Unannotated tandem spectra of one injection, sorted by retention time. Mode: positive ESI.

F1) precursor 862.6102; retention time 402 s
{"peakList": [[117.086,8071],[157.104,3582],[157.119,4983],[186.121,8105],[215.143,8262],[233.173,3909],[244.164,10000],[273.187,7383],[302.205,5693],[302.710,3389],[331.228,6152],[447.295,3679],[679.458,3884],[859.080,3848]]}

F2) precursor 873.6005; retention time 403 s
{"peakList": [[115.067,186],[117.083,202],[137.099,202],[157.118,321],[206.136,292],[447.294,244],[505.340,340],[863.130,205],[863.625,231],[870.635,215],[871.118,1143],[871.630,1753],[872.077,238],[873.602,10000]]}

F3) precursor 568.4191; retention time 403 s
{"peakList": [[87.036,1663],[99.077,2805],[101.090,1464],[108.083,7915],[117.086,10000],[137.103,3547],[157.118,1886],[166.126,1489],[175.130,7617],[195.146,1960],[233.175,1538],[411.364,4268],[425.309,2878],[565.577,1936]]}

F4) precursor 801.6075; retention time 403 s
{"peakList": [[115.069,304],[117.087,741],[118.092,226],[137.102,281],[157.116,212],[175.127,1031],[227.198,373],[233.124,189],[233.159,198],[465.343,230],[797.597,189],[797.648,378],[798.667,258],[801.608,10000]]}

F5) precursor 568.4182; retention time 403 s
{"peakList": [[87.036,1550],[99.076,2300],[108.081,7573],[115.074,1628],[117.087,10000],[137.103,2222],[166.126,2404],[175.133,6797],[195.146,2041],[233.172,6665],[291.213,2041],[299.296,1654],[411.360,7622],[412.360,1783]]}

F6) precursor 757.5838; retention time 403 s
{"peakList": [[215.139,407],[235.159,269],[243.158,297],[281.254,258],[312.300,209],[409.263,269],[512.286,226],[554.372,292],[753.581,297],[754.953,226],[755.493,209],[755.597,396],[755.705,215],[757.580,10000]]}

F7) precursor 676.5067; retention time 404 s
{"peakList": [[99.075,621],[115.107,368],[117.087,2108],[118.089,491],[158.122,348],[173.151,982],[175.132,1139],[233.174,703],[291.218,668],[307.262,355],[337.105,5020],[338.107,498],[365.136,10000],[366.140,1814]]}

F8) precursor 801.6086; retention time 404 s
{"peakList": [[87.037,221],[99.076,283],[108.079,246],[115.072,238],[117.087,525],[118.094,242],[137.105,418],[175.129,869],[195.147,299],[227.199,517],[228.202,258],[797.655,775],[798.649,312],[801.604,10000]]}

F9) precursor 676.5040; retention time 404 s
{"peakList": [[87.035,303],[115.107,1910],[117.087,3262],[173.150,3257],[175.131,1472],[176.137,303],[233.173,817],[291.222,447],[337.104,5024],[338.103,637],[349.253,551],[365.135,10000],[366.144,1387],[639.556,316]]}

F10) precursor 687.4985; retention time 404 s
{"peakList": [[87.038,1598],[99.076,2810],[108.081,5142],[115.071,2898],[117.086,10000],[137.103,3772],[157.118,2297],[166.126,2512],[173.151,1472],[175.131,7847],[195.146,2167],[233.173,4724],[291.217,1841],[349.258,1649]]}

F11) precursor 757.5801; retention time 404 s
{"peakList": [[175.131,341],[227.199,472],[233.171,225],[247.827,200],[323.260,236],[409.266,233],[554.377,280],[583.903,214],[737.481,262],[753.632,287],[754.150,200],[754.629,458],[755.604,479],[757.580,10000]]}

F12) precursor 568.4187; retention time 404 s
{"peakList": [[99.075,2433],[108.081,10000],[115.067,1727],[117.086,9585],[118.094,2749],[137.104,4258],[157.120,2408],[173.115,2166],[175.129,4866],[233.169,3091],[282.278,2798],[327.338,1558],[411.365,5620],[425.305,1630]]}

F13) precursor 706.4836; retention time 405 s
{"peakList": [[99.074,1542],[108.084,1202],[115.070,1372],[117.087,4421],[137.103,2256],[157.118,1462],[166.125,1508],[175.131,4104],[233.176,2539],[309.222,839],[365.135,10000],[366.140,3186],[702.993,850],[706.480,9307]]}

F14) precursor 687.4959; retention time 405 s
{"peakList": [[87.038,1307],[99.075,2441],[101.092,1567],[108.081,5991],[115.070,2617],[117.087,10000],[137.103,3462],[157.118,2666],[166.125,3093],[175.130,7720],[195.146,1455],[214.155,1273],[233.174,5435],[291.217,2109]]}

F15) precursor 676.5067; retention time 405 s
{"peakList": [[115.072,743],[115.107,2056],[117.086,2708],[118.090,515],[157.122,934],[173.150,3062],[175.130,3408],[231.192,869],[233.169,1252],[337.103,4187],[349.267,425],[365.136,10000],[366.135,1906],[367.266,479]]}

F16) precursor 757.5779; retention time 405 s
{"peakList": [[157.112,197],[227.202,371],[228.202,261],[244.159,151],[267.178,136],[411.367,142],[445.230,267],[471.324,151],[737.491,148],[753.625,267],[754.627,157],[755.449,186],[755.619,238],[757.582,10000]]}

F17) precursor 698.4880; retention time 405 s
{"peakList": [[117.088,1184],[186.122,1394],[215.143,1119],[233.173,1094],[247.827,1423],[248.163,1179],[267.176,1029],[380.241,1388],[409.270,1208],[438.288,1926],[447.298,1256],[467.313,1262],[496.334,1196],[698.487,10000]]}

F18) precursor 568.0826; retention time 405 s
{"peakList": [[87.037,2156],[99.076,3333],[101.093,2130],[108.080,10000],[115.071,2206],[117.087,8472],[137.103,3284],[166.125,5815],[175.129,6968],[233.175,3708],[283.274,1278],[292.221,1354],[411.362,2380],[566.574,1428]]}

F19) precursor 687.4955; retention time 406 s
{"peakList": [[87.038,1606],[99.076,2068],[101.091,1504],[108.081,6602],[115.071,2255],[117.087,10000],[137.103,4722],[157.120,1665],[166.125,2957],[175.131,8018],[195.147,1721],[214.154,1747],[233.174,5430],[291.213,1407]]}

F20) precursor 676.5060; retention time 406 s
{"peakList": [[99.072,549],[101.091,729],[115.072,512],[115.108,4033],[117.086,3206],[173.151,3647],[174.153,818],[175.131,2023],[233.174,1505],[291.208,607],[337.104,3770],[349.266,570],[365.136,10000],[366.142,1394]]}

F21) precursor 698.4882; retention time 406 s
{"peakList": [[99.075,1650],[117.087,1482],[186.121,873],[233.174,734],[267.176,868],[389.247,823],[409.266,1002],[409.770,1215],[438.287,1255],[447.290,813],[467.308,1165],[467.811,838],[696.513,1577],[698.487,10000]]}

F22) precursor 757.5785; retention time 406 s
{"peakList": [[175.129,197],[188.112,241],[227.175,192],[227.202,429],[228.200,220],[267.177,237],[371.836,184],[563.376,188],[706.143,208],[706.811,220],[753.627,373],[754.625,329],[755.595,261],[757.581,10000]]}

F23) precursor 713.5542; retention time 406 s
{"peakList": [[101.092,531],[108.082,549],[117.087,1205],[137.099,370],[175.130,531],[291.222,428],[302.213,388],[621.424,433],[710.137,661],[710.485,504],[710.796,652],[711.144,446],[711.448,379],[713.553,10000]]}

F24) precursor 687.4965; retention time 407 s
{"peakList": [[87.039,1548],[99.075,3071],[108.081,5815],[115.071,3059],[117.086,10000],[137.103,4087],[157.118,1808],[166.125,2622],[173.151,2062],[175.131,7173],[195.147,1719],[214.154,1827],[233.173,5811],[291.217,2153]]}

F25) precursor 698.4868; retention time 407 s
{"peakList": [[117.085,794],[186.123,1008],[233.174,673],[247.829,1166],[409.265,1191],[409.770,640],[438.285,1241],[447.293,798],[467.313,1338],[496.327,769],[525.355,640],[696.011,707],[696.510,744],[698.484,10000]]}

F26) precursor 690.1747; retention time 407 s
{"peakList": [[81.025,4587],[99.075,2487],[108.080,3606],[115.107,3035],[117.087,10000],[137.103,4146],[166.125,4302],[173.151,2463],[175.131,5063],[214.152,2920],[215.149,3313],[227.200,5566],[233.175,5752],[447.293,3359]]}

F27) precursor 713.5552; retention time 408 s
{"peakList": [[99.075,449],[108.081,475],[117.088,646],[137.104,312],[175.132,462],[215.143,441],[233.177,319],[563.380,288],[621.410,327],[710.473,280],[710.800,361],[711.141,273],[711.572,509],[713.554,10000]]}

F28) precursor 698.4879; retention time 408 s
{"peakList": [[117.086,1342],[186.122,1439],[215.143,1681],[244.164,740],[247.829,1849],[438.288,1202],[438.788,1243],[467.308,1120],[467.808,869],[496.326,951],[496.826,750],[696.006,987],[696.515,1161],[698.485,10000]]}

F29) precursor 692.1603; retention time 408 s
{"peakList": [[99.076,6016],[108.082,7744],[115.070,3665],[117.086,8179],[137.103,7529],[157.119,3972],[166.124,6089],[175.131,5923],[195.147,3640],[215.146,3403],[227.199,10000],[233.173,5781],[273.192,2517],[447.295,3984]]}

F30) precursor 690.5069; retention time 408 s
{"peakList": [[81.025,4993],[108.081,8101],[117.086,10000],[137.104,6011],[166.125,6245],[173.150,4307],[175.130,8320],[186.121,4124],[214.152,4724],[215.145,5703],[227.200,9658],[233.174,7139],[273.190,4087],[447.296,3962]]}

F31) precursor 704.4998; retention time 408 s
{"peakList": [[115.107,1525],[117.084,5312],[137.104,2524],[175.132,5786],[186.122,1229],[227.197,3477],[233.175,5605],[271.160,1213],[283.262,1361],[291.213,1509],[349.252,1311],[365.136,10000],[366.140,2410],[438.281,1509]]}

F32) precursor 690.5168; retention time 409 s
{"peakList": [[81.025,3201],[108.082,5898],[115.109,3152],[117.085,8369],[137.103,3596],[166.125,3845],[173.152,6821],[175.130,6416],[186.121,4153],[195.148,3621],[227.198,10000],[233.173,5239],[447.288,3979],[505.330,3276]]}

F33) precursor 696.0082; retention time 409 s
{"peakList": [[99.075,4761],[117.086,9849],[137.103,4072],[157.120,4282],[175.128,4011],[233.170,6260],[247.825,4431],[380.241,4612],[389.248,6499],[409.266,5122],[467.309,10000],[467.810,4011],[563.383,4043],[696.010,4700]]}

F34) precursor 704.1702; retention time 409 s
{"peakList": [[99.076,1125],[101.090,1240],[108.081,1816],[117.088,4321],[157.121,1943],[166.124,1125],[175.130,4692],[193.767,1317],[224.168,1189],[233.172,2520],[291.151,1125],[291.214,1292],[305.866,1292],[365.136,10000]]}

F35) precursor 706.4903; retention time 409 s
{"peakList": [[99.075,1749],[108.081,1791],[115.070,1252],[117.086,3014],[137.103,1553],[166.126,860],[175.132,2946],[227.199,2966],[233.173,2671],[291.215,930],[365.135,8931],[366.137,1475],[704.498,881],[706.483,10000]]}

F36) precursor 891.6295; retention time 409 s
{"peakList": [[101.091,3652],[117.087,3311],[157.117,3926],[159.136,3105],[223.063,2900],[244.165,3413],[355.070,9829],[356.072,3823],[371.104,10000],[372.104,3687],[429.088,6655],[445.119,5083],[577.132,3379],[887.588,3208]]}

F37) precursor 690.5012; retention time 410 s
{"peakList": [[87.038,4836],[99.075,5161],[108.081,9590],[117.087,10000],[137.104,5645],[166.125,6084],[173.151,4724],[175.130,9561],[186.122,4695],[195.148,7114],[215.147,6108],[227.200,9463],[233.173,7949],[447.294,5137]]}

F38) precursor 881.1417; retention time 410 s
{"peakList": [[101.091,3159],[108.082,4121],[115.071,5469],[117.089,4504],[118.088,2252],[166.123,5552],[175.129,8433],[204.154,5303],[224.173,2197],[233.173,10000],[262.196,3655],[291.216,5933],[483.355,3132],[773.551,2390]]}

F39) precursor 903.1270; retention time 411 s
{"peakList": [[235.123,583],[356.926,600],[519.299,960],[851.996,652],[899.015,772],[899.643,1252],[899.668,1115],[900.147,1081],[900.663,1423],[900.980,600],[901.148,772],[901.481,600],[901.616,4818],[903.123,10000]]}

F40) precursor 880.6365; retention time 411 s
{"peakList": [[99.075,3252],[108.080,4868],[115.071,2700],[117.086,9600],[137.105,3916],[157.122,5200],[166.123,4048],[175.130,10000],[204.152,3650],[233.175,7192],[262.193,4492],[291.220,3518],[349.258,4248],[599.441,2722]]}

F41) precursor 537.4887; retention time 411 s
{"peakList": [[97.095,2148],[109.098,1586],[262.250,1458],[263.232,1458],[264.270,1688],[282.278,2532],[381.795,1560],[426.794,2404],[471.786,3965],[489.808,4988],[507.806,1177],[518.502,2148],[519.490,1381],[537.496,10000]]}

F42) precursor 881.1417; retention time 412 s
{"peakList": [[87.039,3037],[108.081,2333],[115.071,4521],[117.086,9712],[137.104,4592],[157.120,3418],[175.130,9907],[195.147,2712],[204.151,5659],[233.174,10000],[262.194,5244],[291.213,6255],[291.718,3057],[320.238,3616]]}

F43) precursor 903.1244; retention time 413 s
{"peakList": [[100.080,240],[101.090,244],[115.073,248],[175.132,539],[186.127,269],[447.287,244],[621.413,282],[853.584,333],[899.663,408],[900.144,1414],[900.643,1452],[901.147,816],[901.620,1633],[903.125,10000]]}

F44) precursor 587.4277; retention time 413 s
{"peakList": [[87.039,2159],[99.074,2671],[101.091,2102],[108.080,5312],[115.075,2415],[117.086,10000],[137.104,3806],[157.118,1818],[166.123,2046],[173.105,1704],[175.129,6875],[176.128,2159],[233.173,5425],[558.013,4631]]}

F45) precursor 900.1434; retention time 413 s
{"peakList": [[101.054,2343],[175.128,3018],[186.121,2252],[215.146,2117],[233.178,2927],[244.171,2478],[349.262,4055],[389.253,3828],[427.307,2252],[447.289,2252],[621.419,2747],[853.566,2747],[896.116,3379],[900.137,10000]]}

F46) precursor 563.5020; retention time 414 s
{"peakList": [[95.078,997],[123.111,1028],[147.118,934],[227.195,2150],[265.249,1090],[282.274,1215],[299.310,1371],[309.321,966],[310.310,1277],[327.340,1401],[360.306,1121],[542.506,1028],[561.415,1215],[563.508,10000]]}

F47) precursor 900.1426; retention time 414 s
{"peakList": [[115.074,2983],[157.099,2412],[175.131,2280],[233.175,4912],[255.223,2412],[273.185,3640],[447.289,2720],[448.299,2236],[505.340,2544],[563.368,2280],[621.416,2500],[737.492,3464],[795.542,2368],[900.141,10000]]}

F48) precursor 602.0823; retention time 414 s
{"peakList": [[215.153,1298],[227.200,10000],[228.201,1698],[244.163,1556],[248.167,1368],[290.155,1179],[322.711,1038],[328.176,920],[387.229,2358],[408.250,1415],[409.279,920],[439.298,967],[496.326,1816],[503.314,920]]}

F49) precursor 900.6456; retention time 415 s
{"peakList": [[117.087,3056],[133.083,2500],[233.174,3381],[244.167,2315],[302.208,1944],[360.254,2361],[429.270,1852],[447.292,3056],[563.367,2686],[621.410,2037],[679.464,2824],[737.505,3103],[795.551,4305],[900.640,10000]]}

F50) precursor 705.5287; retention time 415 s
{"peakList": [[101.090,1346],[115.071,1721],[115.106,1323],[117.087,6006],[137.104,1487],[166.124,1464],[173.152,2424],[175.131,4226],[224.166,1581],[227.199,1780],[233.174,3149],[283.264,1956],[365.135,10000],[366.134,1780]]}

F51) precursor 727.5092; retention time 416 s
{"peakList": [[117.087,842],[137.108,726],[173.150,856],[233.171,726],[243.172,682],[309.250,696],[309.282,1437],[609.390,798],[664.456,1118],[725.036,755],[725.183,929],[725.582,4658],[725.831,1262],[727.511,10000]]}

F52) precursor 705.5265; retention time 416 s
{"peakList": [[101.091,1622],[108.079,1774],[115.072,2438],[115.107,4280],[117.086,8936],[137.103,2712],[166.125,3235],[173.151,6187],[175.131,10000],[204.152,1708],[233.173,5059],[283.261,1509],[291.216,2998],[365.135,8120]]}

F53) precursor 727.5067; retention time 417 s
{"peakList": [[99.073,527],[166.129,754],[173.150,1178],[204.153,506],[243.180,878],[301.722,547],[309.278,1250],[383.143,620],[665.465,661],[725.029,1043],[725.524,1849],[725.584,5674],[725.849,785],[727.510,10000]]}

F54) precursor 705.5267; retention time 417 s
{"peakList": [[101.089,1827],[115.071,2244],[115.107,4541],[117.087,10000],[157.121,1898],[166.124,2134],[173.151,4487],[175.132,6118],[227.200,1365],[233.173,5601],[283.264,2228],[291.215,2203],[365.135,7998],[366.142,1381]]}

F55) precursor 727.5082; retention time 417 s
{"peakList": [[101.091,463],[115.064,480],[133.079,600],[137.104,489],[173.153,575],[214.153,858],[309.280,703],[497.276,480],[553.334,523],[725.028,575],[725.490,617],[725.599,4417],[725.829,617],[727.507,10000]]}

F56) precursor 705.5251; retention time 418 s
{"peakList": [[99.077,1998],[101.091,1840],[108.080,2036],[115.107,5127],[117.087,9849],[137.103,2384],[166.127,2452],[173.150,6367],[175.131,10000],[176.132,1597],[233.174,6353],[283.261,2544],[291.215,2483],[365.137,7046]]}

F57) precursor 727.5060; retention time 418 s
{"peakList": [[117.086,435],[166.122,327],[175.135,813],[214.164,399],[233.170,363],[243.176,378],[307.263,312],[309.275,356],[664.465,385],[665.454,385],[685.439,493],[725.492,450],[725.592,4397],[727.511,10000]]}

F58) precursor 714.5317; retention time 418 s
{"peakList": [[81.025,3428],[108.082,3274],[115.107,5103],[117.084,6699],[173.149,10000],[175.126,2500],[185.131,3530],[214.152,6265],[231.196,4795],[233.176,3867],[243.171,6597],[272.196,2913],[289.243,3247],[301.216,4563]]}

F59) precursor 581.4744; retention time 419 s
{"peakList": [[137.133,196],[161.130,196],[227.195,150],[245.223,164],[281.248,664],[299.264,205],[411.360,287],[578.633,214],[578.678,196],[579.337,177],[579.420,155],[579.476,460],[579.664,455],[581.475,10000]]}

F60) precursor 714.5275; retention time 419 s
{"peakList": [[81.025,3711],[115.107,6235],[117.088,4697],[157.121,3030],[173.153,10000],[175.132,3459],[176.138,2703],[185.135,3359],[214.151,8359],[224.164,3005],[231.195,3030],[233.174,4141],[243.177,4141],[272.198,3284]]}

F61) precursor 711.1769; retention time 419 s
{"peakList": [[117.087,4854],[173.150,4268],[175.129,4006],[195.804,2345],[214.148,2866],[224.170,2639],[231.193,2216],[244.165,3940],[301.208,2769],[365.136,10000],[366.140,7036],[679.461,2737],[708.581,3062],[709.589,2247]]}

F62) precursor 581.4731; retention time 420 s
{"peakList": [[125.059,157],[143.104,166],[211.204,171],[263.236,138],[411.273,166],[411.368,613],[412.370,176],[483.390,147],[558.007,157],[563.517,138],[578.506,190],[578.651,409],[579.666,257],[581.475,10000]]}

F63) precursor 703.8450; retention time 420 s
{"peakList": [[87.037,1671],[101.091,1960],[108.081,2173],[115.069,3147],[115.108,3633],[117.087,10000],[166.125,1565],[173.152,3799],[175.133,6382],[233.174,5366],[283.261,2812],[291.217,1475],[365.132,8315],[366.140,1642]]}

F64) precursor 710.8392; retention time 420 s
{"peakList": [[99.076,1589],[108.080,1895],[115.071,1428],[117.087,3179],[166.132,1509],[173.151,1493],[175.133,2424],[233.176,1782],[365.134,10000],[366.138,4463],[447.291,1381],[707.504,1765],[707.577,1991],[708.585,2167]]}

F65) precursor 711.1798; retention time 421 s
{"peakList": [[99.074,3203],[117.086,4177],[157.117,6045],[166.125,5903],[173.152,3147],[175.127,2256],[233.178,2673],[262.198,2145],[349.265,2201],[365.137,10000],[366.143,2981],[367.139,3176],[447.288,3511],[707.579,4038]]}

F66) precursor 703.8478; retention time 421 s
{"peakList": [[101.091,2379],[108.081,2307],[115.069,1753],[115.108,4026],[117.088,8267],[137.102,1521],[166.124,2629],[173.151,3452],[175.130,10000],[195.147,1646],[233.174,6064],[291.217,2397],[349.259,1896],[365.137,9678]]}

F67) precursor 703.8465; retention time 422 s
{"peakList": [[99.075,1414],[108.080,3025],[115.070,1577],[115.104,1718],[117.086,10000],[137.104,2021],[157.121,1332],[173.150,1799],[175.130,7324],[204.153,1799],[233.172,5259],[283.258,2839],[365.134,5840],[366.144,1519]]}

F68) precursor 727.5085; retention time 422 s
{"peakList": [[117.086,756],[137.102,1289],[175.127,496],[233.185,520],[309.279,1152],[438.783,558],[724.572,1438],[724.822,967],[725.030,905],[725.166,657],[725.494,3804],[725.592,7573],[725.835,4561],[727.509,10000]]}

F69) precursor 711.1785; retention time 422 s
{"peakList": [[117.087,3833],[137.105,2024],[166.122,2715],[173.148,1761],[175.130,4309],[186.125,1595],[233.172,3406],[365.136,10000],[366.139,6475],[447.288,2405],[505.339,2095],[707.494,2357],[707.578,2190],[709.585,1904]]}

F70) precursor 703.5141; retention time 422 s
{"peakList": [[87.039,2583],[99.076,2294],[108.081,4321],[115.069,1659],[115.106,3464],[117.087,10000],[137.104,2050],[157.120,2104],[173.151,2852],[175.130,8755],[176.135,1437],[195.144,1448],[233.173,5347],[365.137,7461]]}

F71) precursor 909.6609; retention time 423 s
{"peakList": [[87.039,2065],[108.078,1971],[117.086,4648],[157.120,2301],[166.125,3591],[175.131,10000],[233.173,5068],[262.192,2839],[291.219,4766],[349.254,1409],[367.268,1361],[425.314,2418],[474.351,1361],[483.352,2042]]}

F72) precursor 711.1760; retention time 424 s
{"peakList": [[108.081,8291],[117.087,7700],[137.103,4583],[166.124,4827],[175.129,6396],[195.147,3789],[233.175,4297],[244.164,3625],[291.213,2710],[302.211,3015],[365.137,10000],[366.138,7354],[707.482,2383],[707.575,2668]]}

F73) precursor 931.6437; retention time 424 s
{"peakList": [[176.130,350],[186.123,732],[206.135,342],[215.137,522],[534.907,296],[545.363,288],[886.923,288],[911.625,296],[922.185,288],[927.170,303],[927.684,374],[929.159,747],[929.656,1307],[931.643,10000]]}

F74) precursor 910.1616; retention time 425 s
{"peakList": [[87.037,2344],[101.090,3606],[108.082,3706],[115.071,2886],[117.086,4492],[137.103,3689],[157.121,2573],[159.135,3247],[166.129,3181],[175.130,7017],[195.148,2295],[233.173,10000],[262.196,5049],[291.215,7642]]}

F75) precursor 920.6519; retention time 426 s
{"peakList": [[117.085,5420],[175.131,10000],[186.121,5957],[206.138,6294],[215.143,7329],[233.173,5308],[244.170,8232],[273.188,7612],[302.205,9185],[447.298,5645],[563.375,5732],[621.422,5225],[679.458,6206],[917.695,6011]]}

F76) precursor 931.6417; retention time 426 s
{"peakList": [[101.089,440],[117.090,296],[157.098,340],[163.069,308],[186.119,465],[215.142,371],[244.157,409],[302.213,572],[505.332,289],[679.457,679],[737.500,378],[929.162,1415],[929.679,1170],[931.639,10000]]}

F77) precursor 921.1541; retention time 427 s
{"peakList": [[99.074,6470],[117.086,6260],[157.102,4744],[175.129,6895],[186.123,5840],[215.144,5396],[233.175,5703],[244.166,6777],[273.186,10000],[302.209,8413],[331.229,5142],[360.250,5000],[621.425,5513],[737.494,5933]]}

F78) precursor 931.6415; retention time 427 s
{"peakList": [[244.164,227],[269.246,227],[291.217,309],[447.292,246],[505.341,286],[621.419,268],[679.458,232],[737.512,255],[738.497,214],[796.540,450],[853.587,205],[929.176,1082],[929.667,1464],[931.639,10000]]}

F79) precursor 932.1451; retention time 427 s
{"peakList": [[175.131,258],[186.121,226],[215.160,180],[235.160,311],[302.203,184],[621.415,212],[679.455,311],[737.504,215],[795.553,505],[853.583,177],[929.170,1254],[929.668,1197],[930.171,713],[932.145,10000]]}

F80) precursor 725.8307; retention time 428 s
{"peakList": [[108.080,2587],[117.086,5390],[133.081,1863],[157.118,1623],[175.130,4712],[233.177,2192],[283.262,1644],[309.276,1469],[505.348,1666],[583.399,1951],[607.390,1994],[663.455,2104],[723.582,2695],[725.831,10000]]}

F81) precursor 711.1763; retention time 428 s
{"peakList": [[99.076,4009],[101.091,3914],[108.082,5991],[115.071,3801],[117.086,9824],[137.102,5635],[166.125,7744],[175.131,10000],[195.146,6958],[195.802,3945],[233.173,6055],[365.135,8564],[707.574,6230],[708.580,5059]]}

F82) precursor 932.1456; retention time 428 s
{"peakList": [[117.086,501],[186.120,197],[418.293,181],[505.331,170],[563.370,194],[679.453,257],[737.490,181],[795.551,404],[796.544,181],[853.592,181],[929.168,582],[929.673,1143],[930.164,418],[932.145,10000]]}

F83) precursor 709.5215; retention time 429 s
{"peakList": [[108.082,1676],[117.087,3738],[137.104,2319],[166.126,2017],[175.130,2335],[186.122,2690],[195.145,1903],[215.147,1320],[233.180,1471],[291.216,1486],[365.137,10000],[366.135,1426],[505.327,1448],[707.581,2988]]}

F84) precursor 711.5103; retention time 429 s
{"peakList": [[99.075,2827],[108.080,7466],[117.087,7759],[137.103,4133],[166.125,4224],[175.131,10000],[195.145,4377],[195.804,2749],[215.147,4348],[233.173,5605],[365.139,5269],[366.137,5225],[447.294,2627],[563.372,3333]]}

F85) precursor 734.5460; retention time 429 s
{"peakList": [[108.083,1985],[115.073,2532],[115.108,2629],[117.087,7124],[173.151,5337],[175.130,10000],[215.144,2407],[231.198,2184],[233.176,4219],[261.207,1985],[279.197,1812],[349.262,1862],[505.339,1985],[523.384,1812]]}

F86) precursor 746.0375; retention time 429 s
{"peakList": [[81.026,4038],[115.108,5767],[117.086,4136],[137.106,1857],[173.151,10000],[175.129,3257],[185.134,7817],[206.143,1824],[214.153,4983],[224.170,1759],[231.195,3030],[233.179,4822],[243.175,3193],[272.198,3940]]}

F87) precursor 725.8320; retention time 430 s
{"peakList": [[87.040,1122],[115.072,1750],[117.085,2517],[157.116,1163],[166.127,2120],[175.129,4077],[193.775,1177],[233.172,3132],[267.176,1190],[363.911,1108],[447.288,1545],[495.267,1081],[663.453,2284],[725.835,10000]]}

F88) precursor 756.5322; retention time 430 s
{"peakList": [[115.109,534],[173.149,1057],[175.132,511],[185.134,720],[251.041,453],[262.258,697],[430.292,441],[445.222,627],[752.607,766],[753.585,766],[754.062,2021],[754.562,778],[754.596,790],[756.530,10000]]}

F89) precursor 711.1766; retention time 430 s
{"peakList": [[99.074,5020],[108.081,9092],[115.071,3804],[117.087,10000],[137.103,8896],[166.125,7988],[175.131,8403],[186.123,4084],[195.147,3328],[215.148,4797],[233.174,7075],[365.137,7441],[366.142,3818],[707.581,3440]]}

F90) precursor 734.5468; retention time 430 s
{"peakList": [[99.077,1459],[101.093,2228],[115.071,3025],[115.108,10000],[117.086,9150],[173.153,3926],[175.131,6846],[231.190,1884],[233.173,7163],[244.166,1990],[291.212,2413],[409.269,1617],[523.489,1804],[731.147,1750]]}

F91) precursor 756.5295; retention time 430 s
{"peakList": [[81.026,594],[99.073,463],[115.107,755],[117.087,624],[173.148,463],[214.154,715],[233.176,614],[272.195,423],[545.360,443],[752.614,1208],[753.609,1229],[754.053,2830],[754.552,1832],[756.527,10000]]}

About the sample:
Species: Homo sapiens
Acquired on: maXis
Study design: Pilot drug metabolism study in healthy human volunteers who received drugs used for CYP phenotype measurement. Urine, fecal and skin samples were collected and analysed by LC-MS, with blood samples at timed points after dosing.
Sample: clinical group: healthy; material: skin
Project: DrugMetabolism
Keywords: fecal, urine, skin, healthy subjects, drug metabolism
Repository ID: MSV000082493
